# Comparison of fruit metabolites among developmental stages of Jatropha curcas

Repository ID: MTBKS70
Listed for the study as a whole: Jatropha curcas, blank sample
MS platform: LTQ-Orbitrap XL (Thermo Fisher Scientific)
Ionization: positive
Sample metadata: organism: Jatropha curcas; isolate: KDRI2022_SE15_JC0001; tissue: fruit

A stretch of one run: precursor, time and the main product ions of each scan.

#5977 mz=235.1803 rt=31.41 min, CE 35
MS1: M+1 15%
166.076 = 99
87.046 = 53
86.053 = 1000

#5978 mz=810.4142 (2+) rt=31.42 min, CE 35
1165.484 = 211
1164.491 = 216
802.540 = 361
801.795 = 396
788.648 = 171
737.014 = 1000
736.364 = 524
680.995 = 157
680.112 = 665
666.565 = 149

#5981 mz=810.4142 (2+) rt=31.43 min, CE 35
1165.493 = 117
1164.454 = 167
801.697 = 125
788.081 = 161
737.626 = 159
736.615 = 1000
723.097 = 89
680.557 = 312
679.786 = 277
666.530 = 87

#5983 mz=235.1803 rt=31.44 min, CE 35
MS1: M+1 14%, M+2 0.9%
166.115 = 124
87.064 = 58
86.065 = 1000

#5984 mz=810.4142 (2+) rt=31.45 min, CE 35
1165.485 = 192
1164.409 = 223
802.061 = 762
788.279 = 210
737.062 = 1000
736.312 = 604
722.639 = 181
681.046 = 178
680.120 = 742
666.143 = 176

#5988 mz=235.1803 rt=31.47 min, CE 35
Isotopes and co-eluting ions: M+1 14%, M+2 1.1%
166.138 = 121
87.095 = 60
86.075 = 1000

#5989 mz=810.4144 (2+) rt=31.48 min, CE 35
1165.542 = 191
1164.663 = 158
802.470 = 414
801.863 = 173
788.523 = 165
737.549 = 237
736.779 = 1000
722.773 = 118
680.385 = 406
679.740 = 153

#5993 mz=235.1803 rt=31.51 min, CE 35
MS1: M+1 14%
166.075 = 122
87.065 = 61
86.065 = 1000

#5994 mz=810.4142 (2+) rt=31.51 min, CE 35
1165.474 = 182
1164.477 = 249
802.514 = 353
801.809 = 500
788.567 = 184
737.018 = 1000
736.412 = 528
722.721 = 195
680.100 = 673
666.175 = 196

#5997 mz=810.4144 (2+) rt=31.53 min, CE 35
1165.530 = 113
1164.456 = 178
1065.394 = 80
801.874 = 137
787.841 = 104
737.593 = 147
736.590 = 1000
722.642 = 134
680.092 = 510
666.139 = 144

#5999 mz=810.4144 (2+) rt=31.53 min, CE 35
1165.495 = 126
1164.492 = 167
801.833 = 258
788.522 = 123
787.823 = 83
737.541 = 212
736.612 = 1000
722.641 = 118
681.031 = 107
680.045 = 490

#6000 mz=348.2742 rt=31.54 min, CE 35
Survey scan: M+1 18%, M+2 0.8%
330.182 = 58
313.058 = 195
295.128 = 382
172.974 = 1000
155.114 = 268

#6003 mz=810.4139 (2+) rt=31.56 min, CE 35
1165.489 = 119
1164.466 = 185
802.080 = 116
793.670 = 95
737.580 = 165
736.599 = 1000
722.654 = 127
680.534 = 289
679.785 = 251
666.547 = 93

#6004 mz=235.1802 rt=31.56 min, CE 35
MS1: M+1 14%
166.093 = 102
87.066 = 57
86.054 = 1000

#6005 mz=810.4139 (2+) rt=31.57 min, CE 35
1221.546 = 139
1165.491 = 180
1164.415 = 276
801.922 = 503
787.867 = 166
737.169 = 1000
736.332 = 857
681.038 = 158
680.050 = 752
666.131 = 187

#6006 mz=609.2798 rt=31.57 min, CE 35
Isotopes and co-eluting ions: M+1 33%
578.308 = 373
449.227 = 936
448.209 = 823
437.350 = 111
436.303 = 106
398.251 = 1000
397.221 = 717
368.235 = 102
366.200 = 146
195.080 = 181

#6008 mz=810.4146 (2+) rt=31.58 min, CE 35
1165.484 = 109
1164.440 = 169
801.741 = 138
793.694 = 91
788.027 = 166
736.765 = 1000
736.158 = 148
722.672 = 108
681.017 = 100
680.045 = 495

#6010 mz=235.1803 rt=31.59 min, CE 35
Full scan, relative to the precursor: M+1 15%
166.066 = 99
87.097 = 56
86.018 = 1000

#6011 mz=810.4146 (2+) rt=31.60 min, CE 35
1165.490 = 160
1164.421 = 291
801.808 = 347
788.589 = 134
787.850 = 134
737.140 = 1000
736.309 = 782
681.000 = 157
680.068 = 683
666.097 = 195

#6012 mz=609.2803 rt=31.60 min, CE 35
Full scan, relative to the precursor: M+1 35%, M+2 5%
578.281 = 333
449.180 = 958
448.218 = 739
437.216 = 124
436.171 = 107
398.224 = 1000
397.226 = 726
366.215 = 117
365.235 = 103
195.038 = 188

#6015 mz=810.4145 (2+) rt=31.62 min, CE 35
1165.513 = 191
1164.450 = 299
801.768 = 180
788.088 = 249
737.060 = 798
736.395 = 1000
722.613 = 224
680.535 = 437
679.893 = 469
666.647 = 140

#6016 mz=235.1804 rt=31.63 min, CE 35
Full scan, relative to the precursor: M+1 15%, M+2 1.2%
166.058 = 108
87.043 = 62
86.050 = 1000

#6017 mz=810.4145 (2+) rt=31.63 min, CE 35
1221.514 = 87
1165.488 = 100
1164.469 = 196
801.828 = 252
788.117 = 183
737.568 = 174
736.624 = 1000
681.036 = 133
680.386 = 190
679.758 = 287

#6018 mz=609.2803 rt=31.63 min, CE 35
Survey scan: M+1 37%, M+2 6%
578.369 = 335
449.255 = 996
448.204 = 878
437.178 = 127
436.212 = 109
398.268 = 1000
397.248 = 739
368.265 = 110
366.235 = 154
195.096 = 185

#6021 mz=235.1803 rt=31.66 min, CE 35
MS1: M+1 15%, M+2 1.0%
166.075 = 95
87.038 = 63
86.060 = 1000

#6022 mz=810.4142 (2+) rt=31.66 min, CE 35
1165.573 = 186
1164.425 = 253
801.933 = 467
788.063 = 245
737.106 = 1000
736.307 = 747
722.588 = 165
680.414 = 301
679.790 = 408
666.064 = 165

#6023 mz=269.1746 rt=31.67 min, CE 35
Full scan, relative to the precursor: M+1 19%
251.202 = 171
195.088 = 1000
177.080 = 448
159.111 = 512
149.117 = 919
135.059 = 227
121.062 = 87
95.129 = 84
93.070 = 124
81.012 = 123

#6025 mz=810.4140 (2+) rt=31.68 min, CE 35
1165.519 = 187
1164.472 = 271
801.779 = 240
788.581 = 185
737.052 = 856
736.398 = 1000
722.669 = 235
681.075 = 232
680.061 = 803
666.137 = 230

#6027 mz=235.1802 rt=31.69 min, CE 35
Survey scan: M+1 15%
166.132 = 102
87.097 = 61
86.080 = 1000

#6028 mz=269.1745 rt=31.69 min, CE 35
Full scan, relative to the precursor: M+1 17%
251.229 = 206
196.081 = 94
195.079 = 930
177.178 = 445
159.121 = 541
149.155 = 1000
135.146 = 222
121.101 = 93
92.998 = 138
81.112 = 126
